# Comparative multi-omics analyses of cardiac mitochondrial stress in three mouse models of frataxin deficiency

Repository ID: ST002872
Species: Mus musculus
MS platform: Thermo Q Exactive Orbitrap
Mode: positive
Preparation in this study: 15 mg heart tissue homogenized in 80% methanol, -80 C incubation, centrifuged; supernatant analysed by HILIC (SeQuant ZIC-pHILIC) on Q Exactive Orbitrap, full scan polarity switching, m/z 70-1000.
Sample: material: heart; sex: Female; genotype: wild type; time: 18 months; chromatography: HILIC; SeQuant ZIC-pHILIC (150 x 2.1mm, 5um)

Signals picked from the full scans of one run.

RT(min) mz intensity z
0.12 181.014 1.4e5 -
0.21 315.178 7.0e4 -
0.21 299.183 5.2e4 -
0.21 433.004 3.2e4 -
0.27 140.070 4.4e4 -
0.60 140.070 3.9e4 -
0.77 259.151 3.3e4 -
0.92 268.998 2.0e5 -
0.92 186.995 1.8e5 -
0.92 351.001 5.0e4 -
0.92 433.004 3.3e4 -
0.97 114.062 3.9e4 -
0.97 448.363 3.4e4 -
1.17 360.180 3.5e4 -
1.32 140.071 3.8e4 -
1.45 366.949 3.4e4 -
1.58 225.029 5.8e4 -
1.71 114.062 4.8e4 -
1.80 680.481 9.5e4 1
1.80 708.512 8.3e4 1
1.80 721.507 4.0e4 -
1.82 654.332 3.2e5 1
1.82 554.176 1.7e5 1
1.82 663.453 6.8e4 1
1.82 582.207 6.5e4 1
1.82 637.305 6.5e4 1
1.82 850.250 4.9e4 1
1.84 449.348 3.7e5 1
1.84 434.312 3.1e5 1
1.84 628.195 1.7e5 1
1.84 684.203 1.2e5 1
1.84 463.364 1.0e5 -
1.84 702.213 1.0e5 1
1.84 536.165 9.9e4 1
1.84 610.184 9.5e4 1
1.84 371.101 6.7e4 -
1.84 776.233 6.6e4 1
1.84 542.390 6.4e4 -
1.84 463.130 6.1e4 -
1.84 674.505 5.4e4 -
1.84 540.411 5.1e4 -
1.84 556.405 4.6e4 -
1.84 586.453 3.6e4 -
1.84 297.082 3.5e4 -
1.86 83.062 8.0e4 -
1.86 682.363 4.5e4 -
1.86 83.064 3.9e4 -
1.86 223.064 3.6e4 -
1.88 311.126 3.7e5 1
1.88 480.157 7.2e4 1
1.90 616.463 2.7e5 1
1.90 768.538 2.3e5 1
1.90 482.369 1.8e5 1
1.90 398.241 1.6e5 -
1.90 423.324 1.1e5 -
1.90 484.348 1.0e5 -
1.90 796.569 7.1e4 1
1.90 392.254 5.0e4 -
1.90 409.281 3.6e4 -
1.90 433.005 3.5e4 -
1.90 579.350 3.4e4 -
1.92 424.327 2.8e5 1
1.92 460.270 2.6e5 1
1.92 498.363 2.4e5 1
1.92 528.410 2.1e5 1
1.92 521.309 2.1e5 1
1.92 483.352 1.6e5 -
1.92 599.263 1.5e5 1
1.92 563.376 1.4e5 1
1.92 383.268 9.8e4 -
1.92 426.305 7.5e4 -
1.92 473.265 6.8e4 -
1.92 414.215 6.6e4 -
1.92 544.406 6.4e4 -
1.92 445.277 4.8e4 -
1.92 325.201 4.8e4 -
1.92 140.071 4.6e4 -
1.92 577.281 4.1e4 -
1.94 415.211 2.2e5 1
1.94 366.285 1.9e5 -
1.94 301.215 1.9e5 -
1.94 486.364 1.7e5 -
1.94 567.370 1.4e5 1
1.94 589.352 1.3e5 -
1.94 357.278 1.1e5 -
1.94 387.193 1.1e5 -
1.94 572.326 7.8e4 -
1.94 412.290 6.5e4 -
1.94 370.272 5.3e4 -
1.94 445.246 3.5e4 -
1.97 352.153 3.5e5 -
1.97 584.397 3.4e5 1
1.97 284.189 8.5e4 -
1.97 668.491 5.7e4 -
1.99 387.180 3.2e5 1
1.99 334.202 1.3e5 -
1.99 445.233 1.2e5 -
1.99 327.100 8.7e4 -
1.99 594.308 8.4e4 1
1.99 516.374 5.8e4 -
